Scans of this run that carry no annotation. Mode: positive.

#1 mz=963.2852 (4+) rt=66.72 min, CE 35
30-100%: m/z 1999.8064,1998.5206,1992.4338,1938.0892
5-30%: m/z 1995.3651,1994.5424,1993.8800,1993.1217,1990.5748,1941.2057

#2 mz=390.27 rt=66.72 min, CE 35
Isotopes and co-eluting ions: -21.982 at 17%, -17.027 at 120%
30-100%: m/z 355.3755,341.2009
5-30%: m/z 385.4635,373.1416,372.2820,359.1029,354.3490,313.2646
0-5%: m/z 327.0816,326.2863

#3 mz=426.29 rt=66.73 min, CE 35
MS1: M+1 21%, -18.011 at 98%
30-100%: m/z 409.0935,408.1475
5-30%: m/z 417.1327,404.7918,403.8199,402.6555,390.4655,267.2072,230.9959,184.8889

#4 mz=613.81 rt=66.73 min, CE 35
30-100%: m/z 595.4955,585.8376,578.0644,555.1158,535.5057,517.2389,511.5499,397.3160,383.4338,277.9220

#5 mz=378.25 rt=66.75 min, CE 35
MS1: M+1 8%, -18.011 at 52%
30-100%: m/z 361.2271,360.4167,342.9170,288.9759
5-30%: m/z 369.2790,321.0706,209.0754,156.9370,150.9971,144.9319

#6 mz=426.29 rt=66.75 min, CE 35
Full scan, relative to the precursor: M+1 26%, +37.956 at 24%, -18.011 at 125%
30-100%: m/z 408.8752,408.1200,281.1870
5-30%: m/z 382.4179,341.4128,339.2960,315.2413,291.9868,196.2409,149.1689

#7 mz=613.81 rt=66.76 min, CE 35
30-100%: m/z 595.4274,433.1073,358.2364,326.8809,291.2292
5-30%: m/z 577.6382,475.5197,444.9376,358.9626,292.2179

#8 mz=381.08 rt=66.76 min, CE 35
30-100%: m/z 363.2248
5-30%: m/z 362.1175,351.2369,344.1224,341.0860,339.9521,320.2795,318.1785,307.2853,280.0342

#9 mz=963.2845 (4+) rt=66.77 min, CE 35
30-100%: m/z 1991.7239,1972.2538,1961.0354,1956.1829,1946.8644,934.2861
5-30%: m/z 1996.8837,1989.0392,1967.9491,1958.8151

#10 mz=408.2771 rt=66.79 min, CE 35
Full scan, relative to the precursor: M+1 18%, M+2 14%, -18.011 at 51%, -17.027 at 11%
30-100%: m/z 390.2493,366.9650,359.2917,299.3563,232.0348,205.2156,171.0258,156.1271,146.9830
5-30%: m/z 201.1780

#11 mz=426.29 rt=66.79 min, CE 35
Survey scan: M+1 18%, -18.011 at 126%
30-100%: m/z 408.3860,407.6616,392.8215,391.4024,390.8011,386.0512,385.1531,380.1699,266.2261,187.0051

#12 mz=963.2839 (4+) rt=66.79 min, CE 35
30-100%: m/z 1993.4362,1982.7800,1978.0736,1950.6827
5-30%: m/z 1996.8629,1995.6003,1991.3004,1984.3326,1943.8632,1910.2157

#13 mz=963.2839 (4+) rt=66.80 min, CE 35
30-100%: m/z 1995.5726,1993.6658,1992.8842,1984.3079,1951.7184,1923.6466,1887.2333,1870.6038
5-30%: m/z 1971.8693,1954.0925

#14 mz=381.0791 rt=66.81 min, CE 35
30-100%: m/z 363.2503
5-30%: m/z 362.1908,360.1476,330.8142,321.2340,293.2424,279.2010,255.2764,221.9850,195.1646

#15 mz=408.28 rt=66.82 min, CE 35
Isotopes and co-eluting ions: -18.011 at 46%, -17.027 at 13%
30-100%: m/z 390.8459,377.3202,350.3295,243.0629
5-30%: m/z 335.2686,255.2777,249.1307,233.1939

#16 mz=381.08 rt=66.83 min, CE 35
30-100%: m/z 363.2395
5-30%: m/z 362.3270,359.2242,352.0524,323.2173,293.2116,281.3332,278.9915,253.1773,125.0257

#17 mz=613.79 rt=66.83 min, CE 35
30-100%: m/z 582.3480
5-30%: m/z 595.1935,570.4605,483.4100,478.3010,433.9554,411.3908,404.4373,360.8596,356.3148

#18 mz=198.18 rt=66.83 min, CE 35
30-100%: m/z 135.1752,128.0261,120.8667,106.9794,99.9609,97.0289,94.9287,92.9140,82.9072,68.9778

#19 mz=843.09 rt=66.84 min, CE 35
30-100%: m/z 669.5002,542.5952,538.3121,528.4476
5-30%: m/z 824.5486,333.7491

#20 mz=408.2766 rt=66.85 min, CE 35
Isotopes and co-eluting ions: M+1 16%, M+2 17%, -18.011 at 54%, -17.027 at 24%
30-100%: m/z 391.3540,390.2307,372.8357,365.9278,359.4038,348.3059,337.8268,276.2587
5-30%: m/z 323.3940,259.1790

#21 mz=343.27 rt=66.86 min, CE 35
30-100%: m/z 324.7914,307.0656
5-30%: m/z 297.0446,294.2253,283.1888,268.9394,210.9935,180.9670,177.1646,151.1174

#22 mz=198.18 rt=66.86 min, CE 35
30-100%: m/z 180.0556,120.9087,111.0588,107.1172,99.9984,96.9488,95.0967,68.9282,66.9722
5-30%: m/z 128.0415

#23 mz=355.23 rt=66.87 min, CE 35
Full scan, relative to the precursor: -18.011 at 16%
30-100%: m/z 337.3307,313.9245
5-30%: m/z 327.3359,319.2346,313.3188
0-5%: m/z 309.8557,295.3502,257.2032,243.2420,223.0647

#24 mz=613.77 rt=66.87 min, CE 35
30-100%: m/z 600.0333,595.4529,592.9523,568.1027,551.0920,543.6049,516.1656,499.3616
5-30%: m/z 554.5330,540.8207

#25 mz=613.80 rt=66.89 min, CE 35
30-100%: m/z 596.2205,595.2116,551.7095,455.5397,453.3442,424.4900,327.2660,250.0390
5-30%: m/z 383.2109,365.1918

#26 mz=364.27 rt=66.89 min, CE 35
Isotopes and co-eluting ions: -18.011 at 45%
30-100%: m/z 347.2014,315.0828,305.1678
5-30%: m/z 346.2089,333.1558,328.6779,319.2674,185.0240,159.1085,139.0680

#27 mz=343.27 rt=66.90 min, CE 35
30-100%: m/z 325.2993
0-5%: m/z 326.2297,315.2691,308.2377,307.3542,297.1505,247.1961

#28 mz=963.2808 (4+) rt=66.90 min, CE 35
30-100%: m/z 1993.6051,1983.7902,1980.4407,1968.4034,1961.1234,1925.2296
5-30%: m/z 1997.1447,1992.1946,1985.3005,1207.3003

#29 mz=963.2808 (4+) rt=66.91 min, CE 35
30-100%: m/z 1993.3258,1989.2595,1977.6959,1919.8630
5-30%: m/z 1998.4974,1994.3898,1991.9039,1984.5100,1942.5880,1827.8644

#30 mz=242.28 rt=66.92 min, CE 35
30-100%: m/z 130.0807
5-30%: m/z 225.0290,224.2369,200.8534,196.1947
0-5%: m/z 186.8219,123.1194,92.9414,82.9686,70.9732

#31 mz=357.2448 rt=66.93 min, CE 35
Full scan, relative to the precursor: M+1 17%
30-100%: m/z 341.2112
5-30%: m/z 323.3182,310.2756,265.1332,250.7268
0-5%: m/z 342.1749,315.3482,313.0407,269.0386,235.1940

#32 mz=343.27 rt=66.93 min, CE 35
30-100%: m/z 325.3097
5-30%: m/z 240.2657
0-5%: m/z 299.0486,298.1960,289.1207,219.0661,163.0764,124.9254,122.9147

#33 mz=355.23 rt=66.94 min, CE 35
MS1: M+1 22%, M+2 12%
30-100%: m/z 337.2862,313.8267
5-30%: m/z 319.3252
0-5%: m/z 338.1564,327.2307,311.3300,309.2466,297.3373,281.2355,261.3046

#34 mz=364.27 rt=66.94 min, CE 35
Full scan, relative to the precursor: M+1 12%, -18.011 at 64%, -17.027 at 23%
30-100%: m/z 347.0407,305.2086
5-30%: m/z 328.7731,323.3275,239.2620,181.9741,172.9985,153.1544,151.8947,147.1154

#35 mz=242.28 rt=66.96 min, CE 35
30-100%: m/z 130.0701
5-30%: m/z 224.1691,200.9887,198.1163,70.9811
0-5%: m/z 227.1979,225.2333,206.2392,112.9565

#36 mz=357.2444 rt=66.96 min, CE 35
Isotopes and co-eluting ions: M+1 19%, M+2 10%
30-100%: m/z 339.2944
5-30%: m/z 321.2845
0-5%: m/z 322.1928,315.8875,271.3217,255.1828,227.2568

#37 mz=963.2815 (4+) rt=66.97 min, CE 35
30-100%: m/z 1999.3807,1992.1017,1972.0961,1968.0959
5-30%: m/z 1984.6808,1979.3678,1975.8051,1948.7909,1945.7999,1910.4910

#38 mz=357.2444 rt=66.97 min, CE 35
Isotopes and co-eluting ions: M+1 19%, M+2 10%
30-100%: m/z 341.2652
5-30%: m/z 342.1096,323.2524
0-5%: m/z 314.3685,313.0193,309.9982,281.2498,255.2140,253.3027,244.7874

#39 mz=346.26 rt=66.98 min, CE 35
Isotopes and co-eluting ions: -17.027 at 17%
30-100%: m/z 329.1725,328.3632,297.3436,293.1684,287.2176,270.0464
5-30%: m/z 337.7139,315.2347,253.1187,226.9870

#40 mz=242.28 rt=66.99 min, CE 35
30-100%: m/z 130.1106
5-30%: m/z 224.0252,70.9322
0-5%: m/z 224.8748,213.9686,200.9921,196.1743,149.1918

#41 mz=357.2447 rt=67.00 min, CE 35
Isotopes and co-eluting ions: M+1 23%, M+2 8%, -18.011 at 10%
30-100%: m/z 339.2466
5-30%: m/z 321.2707
0-5%: m/z 345.7589,316.0944,263.1697,227.0527,213.0915,184.8909

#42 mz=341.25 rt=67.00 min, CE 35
30-100%: m/z 323.2422
5-30%: m/z 247.1433
0-5%: m/z 298.8669,297.2308,267.3308,259.2112,210.9761,165.1928,157.0409,134.9329

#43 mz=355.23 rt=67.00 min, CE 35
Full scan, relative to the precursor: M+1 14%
30-100%: m/z 337.2932
5-30%: m/z 332.1655,331.3422,314.0168,313.3410
0-5%: m/z 283.0627,261.2319,235.0882,195.1136,149.0650

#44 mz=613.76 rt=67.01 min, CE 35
30-100%: m/z 595.3065
5-30%: m/z 596.2354,578.5671,577.8269,567.2010,555.4232,515.2061,484.8256,352.4127,219.2332

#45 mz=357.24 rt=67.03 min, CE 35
30-100%: m/z 339.2766
5-30%: m/z 321.3060
0-5%: m/z 350.9651,347.7128,263.0974

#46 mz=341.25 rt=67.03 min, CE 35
30-100%: m/z 323.2561
0-5%: m/z 324.2440,304.9866,251.2975,215.0222,211.0340,196.8949,191.1973,169.1075,109.1342

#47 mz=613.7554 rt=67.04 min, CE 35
30-100%: m/z 578.3370,575.5028,489.9913,485.3304
5-30%: m/z 577.5543,355.4363

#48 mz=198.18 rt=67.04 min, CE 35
30-100%: m/z 179.8833,128.1194,111.1155,107.0495,96.9332,82.9685,80.9534
5-30%: m/z 162.1539,156.0765,120.9694

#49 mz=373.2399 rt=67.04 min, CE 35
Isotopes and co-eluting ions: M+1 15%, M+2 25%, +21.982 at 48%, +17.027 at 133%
30-100%: m/z 355.2756
5-30%: m/z 342.2323,337.3381,335.0619,327.0860,309.9754,281.2384,279.2422,265.3340,229.0748

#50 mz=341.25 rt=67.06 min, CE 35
30-100%: m/z 323.3516
0-5%: m/z 305.1123,291.3124,283.2518,267.2789,247.2282,209.1057,161.0024,157.1266,147.0067

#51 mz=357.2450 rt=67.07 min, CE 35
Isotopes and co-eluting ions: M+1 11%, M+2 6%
30-100%: m/z 341.2900
5-30%: m/z 323.2563,265.1822,251.2831
0-5%: m/z 349.7676,342.2312,315.3732,310.2858,252.9792,199.9021

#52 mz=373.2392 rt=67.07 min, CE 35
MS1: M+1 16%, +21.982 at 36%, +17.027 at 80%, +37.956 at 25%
30-100%: m/z 354.8134,337.2188,317.1027,279.1475
5-30%: m/z 356.1767,326.9829,281.1049,265.3082,172.9623,149.0239

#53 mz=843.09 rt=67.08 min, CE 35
30-100%: m/z 640.9464,497.4883,493.3741,443.2199
5-30%: m/z 824.5569,806.8055,757.7525,483.1414,472.9664

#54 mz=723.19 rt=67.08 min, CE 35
30-100%: m/z 678.0494,655.6783,428.3521,398.2336

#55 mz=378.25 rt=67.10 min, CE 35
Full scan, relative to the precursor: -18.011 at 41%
30-100%: m/z 361.1019,360.0865,133.0316
5-30%: m/z 347.1097,343.2869,342.6625,317.2123,216.8140,195.2332,139.0093

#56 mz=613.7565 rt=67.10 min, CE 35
30-100%: m/z 595.4593,567.7413,514.6821,455.2739,399.3339,392.9262
5-30%: m/z 540.1035,539.4793,490.7067,371.2141

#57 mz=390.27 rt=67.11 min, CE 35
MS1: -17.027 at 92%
30-100%: m/z 355.2630,341.1854
5-30%: m/z 373.0194,372.4001,359.2129
0-5%: m/z 349.2425,336.7159,291.2635,200.0774,195.1710

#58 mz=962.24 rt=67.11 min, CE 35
30-100%: m/z 940.9736,869.1271,833.4592,792.5377,653.1523
5-30%: m/z 915.7665

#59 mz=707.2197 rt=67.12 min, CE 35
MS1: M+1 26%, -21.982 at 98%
30-100%: m/z 666.1277,365.1034
5-30%: m/z 688.2925,660.8757,621.3962,547.4694,407.2888,285.3127,269.1826
0-5%: m/z 411.3845

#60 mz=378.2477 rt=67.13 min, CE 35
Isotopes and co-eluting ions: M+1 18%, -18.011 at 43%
30-100%: m/z 361.0729,360.1178
5-30%: m/z 344.2306,342.8969,329.1293,309.3865,216.9499,212.8487,194.9296,189.1724

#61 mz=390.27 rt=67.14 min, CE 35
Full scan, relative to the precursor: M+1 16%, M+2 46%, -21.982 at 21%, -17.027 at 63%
30-100%: m/z 373.1190,355.0739,341.2464
5-30%: m/z 381.8423,372.2630,358.8676,300.2883,298.2381,185.0805
0-5%: m/z 313.8164

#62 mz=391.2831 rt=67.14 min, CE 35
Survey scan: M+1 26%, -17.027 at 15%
30-100%: m/z 374.4470,343.2267,280.0826,261.7647,261.1082,150.9458,149.9713,148.9411
5-30%: m/z 355.8961,278.9027

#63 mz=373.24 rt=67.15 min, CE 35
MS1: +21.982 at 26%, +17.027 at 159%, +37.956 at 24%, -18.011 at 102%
30-100%: m/z 355.3190,317.1723
5-30%: m/z 325.0307,324.3573,227.1532,209.1679
0-5%: m/z 338.3124,238.8722,194.8921,182.8474

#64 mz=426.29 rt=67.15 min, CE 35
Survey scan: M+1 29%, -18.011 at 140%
30-100%: m/z 408.9308,408.0699
5-30%: m/z 417.8453,416.7246,412.4460,373.0915,352.4105,321.1089,298.3429,197.1598

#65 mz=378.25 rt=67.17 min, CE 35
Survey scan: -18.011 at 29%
30-100%: m/z 361.2350,360.2921
5-30%: m/z 347.9701,343.1849,341.7629,288.9144,286.1895,240.1644,137.1254,131.0112

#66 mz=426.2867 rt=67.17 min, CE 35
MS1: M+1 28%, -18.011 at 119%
30-100%: m/z 409.2526,408.0783,389.6516,385.8993,345.2557,278.3427,242.2233
5-30%: m/z 399.2087,382.2126,377.3906

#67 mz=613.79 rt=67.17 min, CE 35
30-100%: m/z 596.5416,595.7726,595.0364,568.4784,563.0007,560.0661,326.8495
5-30%: m/z 554.4144,553.4067,323.3248

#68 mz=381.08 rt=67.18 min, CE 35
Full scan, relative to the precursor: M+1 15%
30-100%: m/z 363.2061
5-30%: m/z 339.9227,337.1301,321.2307,294.9494,290.9516,283.1806,279.2868,265.2836,220.8655

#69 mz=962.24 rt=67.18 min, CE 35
30-100%: m/z 925.7746,900.5184,831.6237
5-30%: m/z 860.7596,792.3152,553.4893

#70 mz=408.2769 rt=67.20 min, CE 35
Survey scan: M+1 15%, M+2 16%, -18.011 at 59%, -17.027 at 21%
30-100%: m/z 390.7678,377.2277,373.1521,337.2257,295.3105,241.2794
5-30%: m/z 391.4438,363.0437,350.2028,164.8050

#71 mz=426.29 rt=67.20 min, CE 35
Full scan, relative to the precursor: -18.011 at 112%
30-100%: m/z 409.1998,408.2491,328.0321
5-30%: m/z 417.0327,407.4918,348.4121,339.8434,297.2946,241.1034,215.1865

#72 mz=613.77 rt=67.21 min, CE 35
30-100%: m/z 598.9150,595.3027,567.0295,549.2255

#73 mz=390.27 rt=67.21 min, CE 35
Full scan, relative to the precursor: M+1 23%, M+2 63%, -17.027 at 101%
30-100%: m/z 372.6846,355.3724,341.2596
5-30%: m/z 382.3138,373.4463,344.6537,337.1682,322.9877,313.0595,191.0239

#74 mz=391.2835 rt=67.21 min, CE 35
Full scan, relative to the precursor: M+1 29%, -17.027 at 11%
30-100%: m/z 374.4622,261.0608,168.0086,166.8926,149.9898,148.9482
5-30%: m/z 379.8247,342.9409,333.1068,328.9753

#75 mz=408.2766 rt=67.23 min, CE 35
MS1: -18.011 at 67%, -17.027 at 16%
30-100%: m/z 390.4658,356.8924
5-30%: m/z 391.3825,377.3652,364.9201,359.2061,354.7362,321.1838,319.3735,269.0685

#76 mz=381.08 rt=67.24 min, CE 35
30-100%: m/z 363.2523
5-30%: m/z 371.4041,345.8344,323.1607,306.0354,294.1759,255.0858,223.0096,221.8680,177.1934

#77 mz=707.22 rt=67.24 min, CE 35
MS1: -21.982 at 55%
30-100%: m/z 666.1544,633.0786,365.2083
5-30%: m/z 617.1600,585.2321,561.3640,544.9363,481.0491,419.1377,347.0836

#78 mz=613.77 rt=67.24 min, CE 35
30-100%: m/z 604.2441,596.3875,595.0124,589.6900,567.9898,511.4060,496.7955,385.3129,255.0491
5-30%: m/z 450.2854

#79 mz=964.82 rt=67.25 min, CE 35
30-100%: m/z 934.8142,920.8967,884.0641,868.2203,672.6738
5-30%: m/z 921.7965,911.5912,900.8295,864.7293,576.3946

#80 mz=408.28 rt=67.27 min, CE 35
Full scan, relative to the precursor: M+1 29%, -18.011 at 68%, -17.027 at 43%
30-100%: m/z 390.3290
5-30%: m/z 399.1392,391.2459,376.8840,372.2892,359.1920,355.3140,318.1960,265.3071,243.1299

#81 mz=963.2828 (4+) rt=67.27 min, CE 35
30-100%: m/z 1994.8124,1993.3485,1979.8698,1955.0052,1953.1652,1938.2567
5-30%: m/z 1996.1404,1987.8766,1964.1061,1904.8176

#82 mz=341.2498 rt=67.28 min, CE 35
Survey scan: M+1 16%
30-100%: m/z 325.3600,240.2641
5-30%: m/z 307.1680
0-5%: m/z 300.3093,293.8061,247.0835,222.8940,197.1133,188.8917,162.9120

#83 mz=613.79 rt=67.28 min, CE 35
30-100%: m/z 596.5206,595.5177,577.6230,572.2905,501.3626,360.2034,269.2496
5-30%: m/z 590.2297,570.0125,311.9996

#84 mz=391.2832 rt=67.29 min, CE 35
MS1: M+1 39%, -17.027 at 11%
30-100%: m/z 361.2877,357.0179,343.1232,279.9981,278.8658,194.9219,169.1126,167.9669,149.9476,148.8810

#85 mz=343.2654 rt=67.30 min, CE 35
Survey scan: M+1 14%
30-100%: m/z 325.3368
0-5%: m/z 326.1241,308.1799,293.9081,246.8591,197.0345

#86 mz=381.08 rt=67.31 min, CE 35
30-100%: m/z 363.3383,362.0103
5-30%: m/z 345.4102,344.1792,335.2742,323.1060,321.1899,301.0989,293.2019,227.2702

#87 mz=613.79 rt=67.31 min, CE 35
30-100%: m/z 595.2759,567.4993,533.1249,521.3306,493.2948,419.3203,182.1382
5-30%: m/z 568.1412,469.2095,371.3566

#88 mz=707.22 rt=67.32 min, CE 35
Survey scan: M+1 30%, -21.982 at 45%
30-100%: m/z 666.0493,365.1694
5-30%: m/z 688.4327,618.3157,601.5497,537.4516,489.9523,363.9940,347.0485,222.8316

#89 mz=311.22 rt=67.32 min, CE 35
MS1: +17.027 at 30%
30-100%: m/z 293.2264
5-30%: m/z 283.2592,275.2292,253.2708,194.9450
0-5%: m/z 276.2253,265.3198,251.2111,233.1614,227.0967

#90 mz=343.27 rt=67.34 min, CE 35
30-100%: m/z 325.3416
0-5%: m/z 308.3564,302.0051,290.1534,245.9880,184.9930,177.1148,173.0812,161.0523,158.8791

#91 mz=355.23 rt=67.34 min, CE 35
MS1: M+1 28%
30-100%: m/z 337.2601
5-30%: m/z 313.7502
0-5%: m/z 327.2733,319.2612,309.2338,294.8138,247.3026,239.0464,209.0542,110.9500

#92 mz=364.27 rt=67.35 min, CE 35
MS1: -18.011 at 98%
30-100%: m/z 347.2066,305.1772
5-30%: m/z 355.2003,346.2004,329.1248,319.1720,279.2513,275.0652,245.1881,219.1157

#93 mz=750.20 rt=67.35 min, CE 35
30-100%: m/z 732.1248,728.3769,504.3143,466.4217,238.8644
5-30%: m/z 733.1927,691.7593,591.3510,570.0737,393.1703

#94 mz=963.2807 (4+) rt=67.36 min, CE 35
30-100%: m/z 1995.1252,1954.6884,1922.5428
5-30%: m/z 1997.3679,1990.8461,1988.7644,1963.6497,1939.6107,1869.7062,1825.7844

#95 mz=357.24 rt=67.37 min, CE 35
30-100%: m/z 339.2405
0-5%: m/z 347.8257,345.7718,321.1714,315.8956,303.3116,297.1914,283.3106,198.9395,162.8842

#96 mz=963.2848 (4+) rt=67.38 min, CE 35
30-100%: m/z 1952.6775
5-30%: m/z 1998.7253,1996.6858,1988.0648,1980.8912,1974.6910,1963.9677,1962.6560,1939.3811,1207.2354

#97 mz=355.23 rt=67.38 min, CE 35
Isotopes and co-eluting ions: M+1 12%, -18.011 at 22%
30-100%: m/z 337.3427
5-30%: m/z 331.7977,319.3266,313.8524,225.1849
0-5%: m/z 327.4075,309.3869,295.1050,266.8766,177.1175

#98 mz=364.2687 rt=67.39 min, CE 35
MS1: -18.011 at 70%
30-100%: m/z 347.1604,346.1765,305.2071
5-30%: m/z 328.9697,318.3631,314.9634,295.1476,232.7308,203.1218,184.9514

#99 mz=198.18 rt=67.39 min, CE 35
30-100%: m/z 139.0550,121.0150,96.9317,83.0042
5-30%: m/z 162.9484,124.9689,114.1404,110.8891,93.0898,70.8781

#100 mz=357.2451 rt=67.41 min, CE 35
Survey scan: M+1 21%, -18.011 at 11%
30-100%: m/z 339.2794
5-30%: m/z 321.2921
0-5%: m/z 315.8410,310.9518,307.8610,263.2230,245.3109,241.1635,217.1359,185.0264

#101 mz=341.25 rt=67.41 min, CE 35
30-100%: m/z 323.3304
5-30%: m/z 305.3769
0-5%: m/z 299.0410,291.1905,227.0513,210.9235,197.1128,168.8791,156.9283,132.9178

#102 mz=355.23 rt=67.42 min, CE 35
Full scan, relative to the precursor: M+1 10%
30-100%: m/z 337.2802
5-30%: m/z 313.7261
0-5%: m/z 346.1405,337.9639,327.2481,261.1500,239.0861,149.1799,146.9534,133.1465

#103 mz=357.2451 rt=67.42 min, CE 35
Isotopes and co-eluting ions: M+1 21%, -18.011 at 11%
30-100%: m/z 341.2561
5-30%: m/z 323.2692,251.2154
0-5%: m/z 350.3380,328.2748,327.3383,309.9330,299.6733,135.1057,108.0599

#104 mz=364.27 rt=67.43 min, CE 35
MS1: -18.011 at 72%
30-100%: m/z 347.1503,346.1857,305.2221
5-30%: m/z 348.3320,323.2664,315.1246,293.1817,184.9031,154.9992,112.9941

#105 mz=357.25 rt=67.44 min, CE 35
30-100%: m/z 339.2957
5-30%: m/z 321.3118,245.2136
0-5%: m/z 325.3586,315.8744,299.1435,281.3026,278.8901,267.2009,215.0774

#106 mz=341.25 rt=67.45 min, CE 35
30-100%: m/z 323.3272
5-30%: m/z 135.1702
0-5%: m/z 324.7443,299.3225,297.2758,238.0677,231.1782,203.0701,164.9482,161.0867

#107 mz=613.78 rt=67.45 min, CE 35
30-100%: m/z 598.4271,596.6180,595.9361,595.0870,556.2636,539.4211
5-30%: m/z 585.6129,567.3363,525.3182,324.8741

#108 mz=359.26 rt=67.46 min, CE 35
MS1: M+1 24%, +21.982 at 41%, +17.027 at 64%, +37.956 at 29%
30-100%: m/z 341.2547
5-30%: m/z 323.2131,310.1731,265.3318
0-5%: m/z 323.8295,305.3557,296.1650,251.3023,227.1741,210.8820

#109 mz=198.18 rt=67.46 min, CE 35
30-100%: m/z 181.1747,180.2178,163.0987,121.0985,111.0690,106.9305,96.9498,93.0134,85.9674,83.0387

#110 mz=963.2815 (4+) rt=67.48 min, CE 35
30-100%: m/z 1999.5895
0-5%: m/z 1996.6896,1969.0001,1921.5070,1207.1605

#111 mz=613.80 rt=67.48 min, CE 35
30-100%: m/z 595.6083,571.6785,568.2665,567.0609,441.8383,427.2293,355.1429,213.1502,194.9224

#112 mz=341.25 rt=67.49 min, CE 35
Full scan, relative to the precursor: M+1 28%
30-100%: m/z 323.2720
5-30%: m/z 247.1904
0-5%: m/z 331.7263,299.9343,283.0818,231.2304,204.9546,199.0103,149.1847,142.9969

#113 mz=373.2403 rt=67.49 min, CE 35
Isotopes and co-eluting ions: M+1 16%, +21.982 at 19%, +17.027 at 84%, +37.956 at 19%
30-100%: m/z 355.3866
5-30%: m/z 350.1692,341.9925,329.0660,328.2776,314.1617,280.8920,279.2758,269.1475,211.0669

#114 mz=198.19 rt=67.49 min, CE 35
30-100%: m/z 127.9672,110.9441,97.0719,94.9729,82.9208,68.9448
5-30%: m/z 119.0766,114.0369,95.9608,78.8761

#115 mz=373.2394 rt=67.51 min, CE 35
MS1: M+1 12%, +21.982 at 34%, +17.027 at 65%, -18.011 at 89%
30-100%: m/z 327.3499,324.3369,317.3057,314.1411,294.1062,172.9315

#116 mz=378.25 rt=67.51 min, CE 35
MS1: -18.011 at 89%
30-100%: m/z 361.0965,360.1346,343.1034,329.1586,151.0566
5-30%: m/z 364.2454,289.3222,243.2163,168.9396,111.0438

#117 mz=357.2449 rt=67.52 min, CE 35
30-100%: m/z 341.2493
5-30%: m/z 323.3257,251.2647
0-5%: m/z 350.7209,328.1608,317.9787,315.1624,313.2455,294.7833,228.9166

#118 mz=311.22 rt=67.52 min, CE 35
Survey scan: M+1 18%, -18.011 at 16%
30-100%: m/z 293.1862
5-30%: m/z 275.1293,268.9718,241.2281,211.1442,165.0457
0-5%: m/z 251.1309,237.2668,223.1296,191.0544

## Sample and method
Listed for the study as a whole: food metagenome, blank sample
MS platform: LTQ-FT (Thermo Fisher Scientific)
Run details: organism: food metagenome; food: Yogurt
Title: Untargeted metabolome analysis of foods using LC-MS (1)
